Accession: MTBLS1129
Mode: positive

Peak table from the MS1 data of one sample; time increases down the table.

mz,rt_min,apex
709.936,2.60,1.2e4
395.260,2.60,8.9e3
710.220,2.60,8.5e3
709.793,2.60,8.1e3
828.091,2.60,8.0e3
827.919,2.60,5.8e3
494.280,2.60,4.4e3
671.776,2.61,1.3e4
452.727,2.61,1.3e4
710.084,2.61,1.1e4
663.794,2.61,6.2e3
710.369,2.61,5.6e3
443.760,2.61,5.2e3
653.066,2.61,3.9e3
443.527,2.61,3.8e3
621.322,2.61,3.8e3
256.954,2.61,3.7e3
460.836,2.61,9.0e3
516.290,2.61,7.1e3
508.777,2.61,5.6e3
690.748,2.61,3.7e3
605.328,2.62,1.2e4
403.890,2.62,1.0e4
336.247,2.62,5.4e3
509.026,2.62,4.5e3
515.257,2.62,1.9e4
608.314,2.62,1.2e4
677.805,2.62,6.0e3
501.302,2.62,5.7e3
397.885,2.62,5.1e3
663.374,2.62,3.8e3
575.339,2.63,2.4e4
442.588,2.63,1.5e4
476.272,2.63,1.0e4
586.832,2.63,5.6e3
500.597,2.63,8.9e3
502.220,2.63,3.7e3
750.394,2.63,3.5e3
477.252,2.64,2.3e4
736.389,2.64,2.2e4
744.372,2.64,1.6e4
755.365,2.64,1.4e4
758.874,2.64,1.4e4
496.586,2.64,1.3e4
747.379,2.64,1.2e4
285.203,2.64,1.1e4
363.959,2.64,1.1e4
358.948,2.64,8.2e3
512.768,2.64,7.7e3
372.692,2.64,7.2e3
417.891,2.64,7.2e3
420.229,2.64,7.0e3
797.850,2.64,6.5e3
759.373,2.64,5.2e3
800.858,2.64,4.9e3
513.261,2.64,4.9e3
342.182,2.64,4.6e3
426.265,2.64,4.5e3
763.350,2.64,4.0e3
626.833,2.64,7.5e3
494.773,2.64,5.9e3
390.805,2.64,5.7e3
359.199,2.64,5.1e3
509.239,2.64,3.7e3
366.900,2.65,9.6e3
403.252,2.65,6.5e3
126.989,2.65,5.8e3
332.218,2.65,5.4e3
325.204,2.65,1.1e4
487.306,2.65,6.6e3
538.943,2.65,6.3e3
458.253,2.65,6.0e3
325.543,2.65,4.9e3
177.137,2.65,4.2e3
371.225,2.66,1.6e4
389.251,2.66,5.5e3
169.042,2.66,4.2e3
519.764,2.67,9.2e3
218.148,2.67,6.9e3
695.987,2.67,4.7e3
359.496,2.67,3.7e3
496.783,2.67,6.7e3
585.829,2.67,3.9e3
687.820,2.68,9.6e3
544.751,2.68,4.6e3
468.759,2.68,1.1e4
469.007,2.68,9.8e3
325.147,2.68,6.4e3
336.190,2.68,5.5e3
563.591,2.68,4.1e3
377.143,2.68,3.8e3
423.191,2.68,3.6e3
537.612,2.69,2.0e4
672.351,2.69,1.6e4
433.194,2.69,1.5e4
409.723,2.69,1.4e4
418.202,2.69,1.1e4
568.915,2.69,1.0e4
426.939,2.69,1.0e4
427.191,2.69,1.0e4
